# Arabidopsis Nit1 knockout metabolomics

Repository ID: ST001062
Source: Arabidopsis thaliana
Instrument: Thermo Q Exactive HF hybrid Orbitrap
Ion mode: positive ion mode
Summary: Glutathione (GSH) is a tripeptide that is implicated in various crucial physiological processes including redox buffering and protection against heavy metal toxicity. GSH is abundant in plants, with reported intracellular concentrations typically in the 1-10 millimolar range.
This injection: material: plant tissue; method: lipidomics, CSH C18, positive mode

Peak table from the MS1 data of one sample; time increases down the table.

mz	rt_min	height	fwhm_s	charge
214.1457	3.77	3.6e5	11	-
141.0006	3.78	3.8e6	16	-
408.7736	3.78	3.4e5	3	-
383.3678	3.79	2.1e6	3	1
580.4582	3.79	2.1e6	3	1
776.5211	3.79	9.8e5	7	1
404.7785	3.79	7.5e5	4	2
206.0896	3.79	7.1e5	55	-
784.4855	3.79	5.9e5	3	1
1147.8375	3.79	5.5e5	2	1
820.5220	3.79	5.3e5	2	-
214.1090	3.79	3.9e5	6	-
585.4126	3.79	3.7e6	2	1
559.4367	3.79	1.3e6	2	1
734.4985	3.79	1.0e6	2	1
759.4452	3.79	1.0e6	2	1
545.4572	3.79	9.8e5	2	1
796.5501	3.79	9.1e5	2	1
739.4543	3.79	5.6e5	2	-
809.5536	3.79	5.6e5	5	-
724.4916	3.79	4.6e5	2	-
506.4211	3.80	1.7e6	7	1
957.5564	3.80	7.7e5	2	1
209.0811	3.80	5.1e5	2	-
952.6000	3.80	4.8e5	2	-
191.0706	3.80	4.6e5	3	-
559.4727	3.80	3.9e5	2	-
293.1752	3.80	3.6e5	6	-
836.5292	3.80	3.6e5	2	-
492.4054	3.80	3.4e5	13	1
782.4980	3.81	1.2e6	3	1
414.2704	3.81	3.3e5	4	-
760.5133	3.82	8.9e5	3	1
632.3955	3.82	7.8e5	2	1
571.4730	3.82	7.0e5	3	1
159.0113	3.82	5.5e5	24	-
722.4777	3.82	5.2e5	3	1
615.3684	3.82	3.5e5	3	-
464.3740	3.82	3.5e6	4	1
884.5565	3.82	7.2e5	2	1
463.3537	3.82	5.3e5	4	1
800.5807	3.82	4.8e5	4	1
188.1274	3.83	1.1e6	3	-
188.1328	3.83	7.5e5	3	-
813.5135	3.83	6.7e5	2	1
949.5298	3.83	5.2e5	2	1
188.3783	3.83	4.7e5	3	-
233.3847	3.83	3.6e5	2	-
232.1458	3.85	5.6e5	2	-
232.1532	3.85	3.3e5	2	-
818.5544	3.85	1.6e6	2	-
710.4777	3.85	9.6e5	4	-
834.6132	3.86	1.7e6	3	-
764.1548	3.88	2.6e6	3	-
337.2744	3.88	2.6e6	3	-
333.2424	3.88	2.4e6	3	-
305.2111	3.88	2.3e6	3	-
353.2686	3.88	1.9e6	3	-
469.2798	3.88	1.7e6	2	-
461.3266	3.88	1.7e6	3	-
146.6144	3.88	1.5e6	3	-
131.0856	3.88	1.4e6	3	-
489.3574	3.88	1.2e6	2	-
215.1795	3.88	1.2e6	3	-
261.2216	3.88	8.2e5	3	-
146.3637	3.88	3.8e6	3	-
309.2426	3.88	3.4e6	3	-
233.1902	3.88	3.3e6	3	-
602.4770	3.88	2.8e6	3	-
515.3738	3.88	2.1e6	3	-
475.3422	3.88	2.1e6	3	-
146.6109	3.88	1.8e6	3	-
129.0698	3.88	8.7e5	3	-
791.0268	3.89	3.6e6	4	-
128.0620	3.89	1.8e6	3	-
191.8818	3.89	5.2e5	3	-
805.7706	3.91	2.4e6	1	-
195.1380	3.91	1.3e6	3	-
304.2113	3.92	2.8e6	3	-
778.1450	3.92	1.6e6	2	-
238.9002	3.94	3.9e6	3	-
595.4733	3.94	3.5e6	4	1
238.9080	3.94	2.3e6	3	-
153.3714	3.94	4.9e5	2	-
757.5268	3.95	1.2e6	2	-
776.5395	3.95	1.0e6	2	-
153.3681	3.95	7.2e5	3	-
792.5628	3.95	3.2e6	2	1
710.4770	3.95	2.3e6	3	1
982.6451	3.95	8.6e5	2	-
983.6485	3.95	8.6e5	2	-
411.7861	3.97	2.7e6	3	2
208.6313	3.97	1.3e6	2	-
208.6374	3.97	8.2e5	2	-
208.8823	3.97	7.3e5	2	-
419.2960	3.97	6.6e5	3	-
826.5971	3.97	5.8e5	2	-
752.5318	3.97	1.6e6	3	-
630.5103	3.97	1.3e6	2	-
792.5259	3.97	1.0e6	2	-
142.8654	3.98	3.6e6	4	-
190.1303	3.98	3.4e6	3	-
142.8690	3.98	2.3e6	3	-
462.3947	3.98	1.8e6	2	-
415.2247	3.98	1.7e6	3	-
465.2616	3.98	1.5e6	2	-
143.1162	3.98	1.4e6	4	-
185.8682	3.98	1.4e6	3	-
190.3810	3.98	1.3e6	4	-
725.4749	3.98	1.1e6	2	-
143.1198	3.98	9.9e5	3	-
185.8735	3.98	8.3e5	3	-
186.1193	3.98	5.3e5	3	-
760.9077	3.98	3.1e5	2	-
190.3755	3.99	1.9e6	4	-
830.5923	3.99	1.6e6	3	1
445.3681	3.99	1.1e6	2	-
447.2510	3.99	7.5e5	3	-
190.6264	3.99	5.5e5	3	-
507.2732	3.99	5.4e5	3	-
304.2099	3.99	7.7e5	6	-
787.5235	4.00	1.6e6	4	-
844.6075	4.00	4.5e5	2	-
760.1346	4.00	3.4e5	2	-
848.5806	4.01	3.8e6	2	1
765.4715	4.01	3.0e6	6	1
424.7939	4.01	2.6e6	2	2
433.3316	4.01	9.5e5	5	-
774.5638	4.01	5.0e5	3	-
376.3427	4.01	4.9e5	16	-
212.6326	4.01	4.9e5	2	-
726.4788	4.01	3.6e5	4	-
184.1196	4.02	1.7e6	2	-
413.3780	4.02	9.3e5	2	-
184.3705	4.02	8.4e5	2	-
429.3732	4.02	7.9e5	2	-
184.3756	4.02	5.1e5	2	-
919.5582	4.02	3.7e5	3	-
184.1248	4.03	1.0e6	2	-
844.5702	4.03	7.4e5	2	-
1080.5984	4.03	4.9e5	2	-
338.3420	4.03	4.8e5	9	-
860.5571	4.04	3.6e6	4	1
599.5041	4.04	2.8e6	4	1
876.5608	4.04	2.8e6	5	1
750.5074	4.04	2.1e6	3	1
907.5223	4.04	1.7e6	3	1
942.6153	4.04	1.4e6	2	1
859.5346	4.04	1.3e6	4	-
392.7786	4.04	1.1e6	4	2
772.5496	4.04	1.0e6	2	1
816.5400	4.04	9.0e5	2	1
758.4728	4.04	1.0e6	2	1
236.0742	4.04	8.3e5	13	-
855.4999	4.04	7.7e5	4	1
802.5964	4.04	6.7e5	2	1
780.5135	4.04	4.4e5	3	1
408.7735	4.04	3.8e5	2	-
214.0994	4.05	1.1e6	10	-
437.4103	4.06	7.1e5	3	1
281.1653	4.06	5.2e5	11	-
390.7628	4.06	5.0e5	3	-
182.1276	4.06	3.5e5	2	-
214.0802	4.06	1.1e6	7	-
219.0478	4.06	6.0e5	8	-
818.5310	4.06	5.5e5	3	1
258.0978	4.06	5.2e5	6	-
233.1124	4.06	5.1e5	8	-
904.6005	4.07	3.1e6	3	1
236.1679	4.07	1.8e6	13	-
410.7785	4.07	1.1e6	3	2
599.4681	4.07	6.8e5	3	1
160.0759	4.07	5.8e5	2	-
188.0551	4.07	5.8e5	7	-
228.1052	4.07	4.7e5	9	-
959.5717	4.08	3.5e6	4	1
820.5521	4.08	3.5e6	6	1
300.1449	4.08	1.1e6	8	-
622.4449	4.08	1.0e6	2	1
881.5163	4.08	5.8e5	3	1
597.4884	4.08	5.2e5	2	1
796.5059	4.08	5.2e5	5	1
540.2352	4.08	4.5e5	4	1
209.0811	4.08	4.5e5	3	-
746.5332	4.08	4.3e5	2	1
806.5808	4.08	4.2e5	3	1
925.5309	4.08	3.5e5	2	-
191.0706	4.08	3.4e5	5	-
214.0708	4.08	3.1e5	4	-
939.5497	4.09	3.8e6	3	1
392.2881	4.09	1.7e6	16	-
780.4817	4.09	1.5e6	3	1
131.1625	4.09	1.2e6	8	-
726.5083	4.09	8.8e5	3	1
350.2546	4.09	6.2e5	11	1
786.5310	4.09	5.4e5	2	1
744.5067	4.09	5.3e5	2	-
478.3898	4.09	5.0e5	7	-
171.1493	4.09	4.6e5	8	-
749.4618	4.09	3.8e5	2	1
802.4621	4.09	3.7e5	3	1
194.1215	4.09	3.7e5	7	-
129.1024	4.09	3.3e5	6	-
785.4614	4.09	3.3e5	4	1
722.5348	4.09	1.3e6	3	1
561.4522	4.09	9.7e5	4	1
476.4316	4.09	8.9e5	4	1
832.5713	4.09	8.3e5	3	1
858.5870	4.09	8.2e5	3	1
366.2643	4.09	8.0e5	8	1
768.5643	4.09	7.7e5	3	-
436.3426	4.09	6.1e5	5	1
159.0112	4.09	5.6e5	10	-
247.1668	4.09	4.8e5	9	-
800.5806	4.09	3.7e5	4	1
761.4613	4.09	3.5e5	3	-
748.5493	4.10	1.3e6	3	1
187.0618	4.10	8.2e5	9	-
413.2666	4.10	5.8e5	4	1
798.5649	4.10	4.7e5	3	1
459.4053	4.10	4.4e5	4	1
698.4761	4.10	4.3e5	2	-
324.2173	4.11	2.2e6	5	1
301.1413	4.11	2.1e6	4	1
194.1542	4.11	1.8e6	17	1
214.0777	4.11	1.3e6	17	-
717.4480	4.11	4.0e5	2	-
776.5208	4.12	2.7e6	2	1
403.7707	4.12	2.3e6	3	2
795.5031	4.12	1.1e6	5	-
156.1133	4.12	7.8e5	12	-
408.7733	4.12	6.1e5	3	2
200.0740	4.12	6.0e5	9	-
242.1209	4.12	5.3e5	8	-
187.0578	4.12	5.0e5	7	-
935.5715	4.12	3.9e6	3	1
806.5337	4.12	2.3e6	3	1
150.0269	4.12	1.7e6	16	-
214.1016	4.12	1.0e6	14	-
750.5057	4.12	9.2e5	2	1
359.3161	4.12	4.8e5	7	1
602.4789	4.12	4.6e5	15	-
816.5407	4.12	4.6e5	2	-
218.1210	4.12	4.2e5	6	-
802.5956	4.13	4.3e5	3	-
776.2320	4.14	1.6e6	2	1
182.1275	4.14	9.4e5	3	-
414.4309	4.14	4.1e5	2	-
866.5760	4.14	4.1e5	3	-
143.3693	4.15	3.8e6	2	-
190.6341	4.15	3.2e6	2	-
143.3729	4.15	2.6e6	2	-
188.6313	4.15	2.6e6	3	-
724.4917	4.15	2.4e6	3	1
415.2246	4.15	2.2e6	2	-
832.6077	4.15	2.2e6	2	1
904.5998	4.15	2.2e6	2	1
313.2740	4.15	2.1e6	2	-
789.5412	4.15	2.1e6	2	-
190.8793	4.15	2.0e6	2	-
188.6367	4.15	1.6e6	3	-
143.6201	4.15	1.5e6	2	-
467.2774	4.15	1.5e6	3	-
190.8848	4.15	1.4e6	2	-
968.6330	4.15	1.2e6	2	1
727.4917	4.15	1.2e6	2	-
186.3721	4.15	1.2e6	2	-
893.5891	4.15	1.1e6	1	-
188.8820	4.15	1.1e6	3	-
143.6236	4.15	1.0e6	3	-
783.4568	4.15	8.5e5	2	-
186.3774	4.15	7.3e5	2	-
846.6217	4.15	6.9e5	2	-
188.8874	4.15	6.9e5	3	-
182.1324	4.15	6.0e5	3	-
191.1301	4.15	5.6e5	3	-
186.6232	4.15	5.0e5	2	-
714.4994	4.15	4.9e5	4	-
695.4653	4.16	3.7e5	5	-
686.4761	4.17	2.1e6	3	1
216.0953	4.17	8.4e5	14	-
141.0005	4.17	3.6e6	9	-
199.1888	4.17	2.0e6	18	-
131.1625	4.17	1.2e6	8	-
160.0229	4.17	5.3e5	4	-
159.0305	4.18	7.9e5	12	-
435.3601	4.18	4.3e5	2	-
129.1023	4.18	3.5e5	2	-
599.5046	4.19	1.8e6	3	1
808.5585	4.19	4.5e5	3	-
235.2060	4.19	3.9e5	2	-
788.5453	4.19	1.8e6	3	-
772.5477	4.19	1.1e6	2	1
447.3475	4.19	6.5e5	6	-
810.5399	4.19	6.3e5	2	-
191.8840	4.20	3.1e6	2	-
749.5198	4.20	3.0e6	2	1
793.5588	4.20	3.0e6	2	-
191.8896	4.20	1.8e6	2	-
787.4766	4.20	1.3e6	2	-
731.5110	4.20	9.7e5	2	-
146.8640	4.20	8.3e5	2	-
192.1346	4.20	7.1e5	2	-
146.8676	4.20	5.2e5	2	-
337.2740	4.21	3.7e6	2	1
307.2270	4.21	2.6e6	2	-
604.4926	4.21	5.7e5	1	-
798.5639	4.21	9.3e5	2	-
439.3790	4.24	2.6e6	3	-
195.8876	4.24	6.3e5	2	-
184.0735	4.24	3.4e6	3	-
257.2113	4.24	2.9e6	3	-
124.9999	4.24	1.6e6	2	-
781.9597	4.24	1.3e6	3	-
792.0442	4.24	7.2e5	2	-
686.4767	4.26	3.9e6	2	1
571.5130	4.27	1.7e6	3	-
215.0879	4.27	8.1e5	5	-
925.5315	4.27	1.1e6	5	-
304.2108	4.28	2.0e6	7	-
451.3577	4.29	2.9e6	2	-
757.5242	4.29	3.3e6	3	1
819.5721	4.29	3.1e6	5	-
153.3678	4.29	3.0e6	3	-
337.2744	4.29	2.9e6	3	-
153.3717	4.29	2.2e6	3	-
792.1637	4.29	2.1e6	2	-
261.2215	4.29	1.4e6	3	-
497.3110	4.29	1.2e6	2	-
153.6223	4.29	7.8e5	2	-
198.8896	4.29	5.1e5	2	-
531.4059	4.29	4.0e5	2	-
333.2426	4.30	3.6e6	2	-
765.9866	4.30	3.0e6	3	-
820.5354	4.30	2.6e6	3	-
792.9852	4.30	2.1e6	2	-
713.4965	4.30	2.0e6	5	-
630.5087	4.30	2.0e6	2	1
503.3739	4.30	1.4e6	2	-
863.6450	4.30	1.4e6	3	-
862.6416	4.30	1.4e6	4	-
543.4051	4.30	1.3e6	3	-
818.5806	4.30	1.3e6	3	-
153.6188	4.30	1.2e6	3	-
489.3578	4.30	1.2e6	4	-
800.5284	4.30	1.1e6	3	-
353.2686	4.30	7.3e5	3	-
517.3896	4.30	6.4e5	2	-
813.4930	4.30	5.4e5	5	-
799.5251	4.32	3.0e6	5	-
425.8019	4.33	3.1e6	2	2
143.3694	4.33	9.4e5	2	-
143.3728	4.33	6.9e5	2	-
190.8799	4.33	3.1e5	2	-
767.4851	4.33	1.7e6	2	1
417.3153	4.33	1.6e6	3	1
190.6287	4.33	9.5e5	2	-
443.3889	4.34	9.7e5	2	-
918.6157	4.34	9.0e5	2	-
790.5608	4.34	8.9e5	2	-
767.5459	4.35	1.8e6	3	-
214.1021	4.35	1.3e6	13	-
216.0951	4.35	9.6e5	17	-
857.5163	4.35	7.6e5	4	-
143.8734	4.35	6.9e5	3	-
786.5082	4.35	5.1e5	4	-
143.8767	4.35	4.8e5	2	-
213.1365	4.35	4.9e5	2	-
447.3474	4.36	7.6e5	4	-
201.6392	4.36	3.9e5	2	-
569.4356	4.36	3.8e5	3	-
597.4884	4.37	2.5e6	2	1
184.8743	4.37	2.3e6	3	-
214.1055	4.37	4.8e5	3	-
825.6135	4.37	4.7e5	2	-
184.6289	4.37	3.6e6	2	-
641.5150	4.37	3.0e6	3	1
184.8796	4.37	1.5e6	3	-
774.5652	4.37	7.4e5	2	-
185.1251	4.37	5.4e5	2	-
304.2135	4.37	4.3e5	3	-
245.6578	4.37	3.6e5	2	-
716.5688	4.38	2.1e6	3	1
926.5360	4.38	5.5e5	8	1
538.2192	4.38	3.9e5	2	-
141.0006	4.39	3.7e6	19	-
159.0306	4.39	8.3e5	9	-
214.0325	4.39	3.6e5	2	-
549.4884	4.39	9.6e5	3	1
944.6314	4.39	7.4e5	3	1
160.0230	4.39	5.1e5	10	-
214.0744	4.39	4.5e5	9	-
163.1330	4.40	1.6e6	8	-
930.6165	4.40	1.5e6	3	1
411.7863	4.40	1.4e6	4	2
702.5068	4.40	7.8e5	4	-
206.0896	4.40	6.8e5	14	-
182.6315	4.40	4.5e5	3	-
759.5040	4.40	3.4e5	2	-
194.1212	4.40	3.2e5	8	-
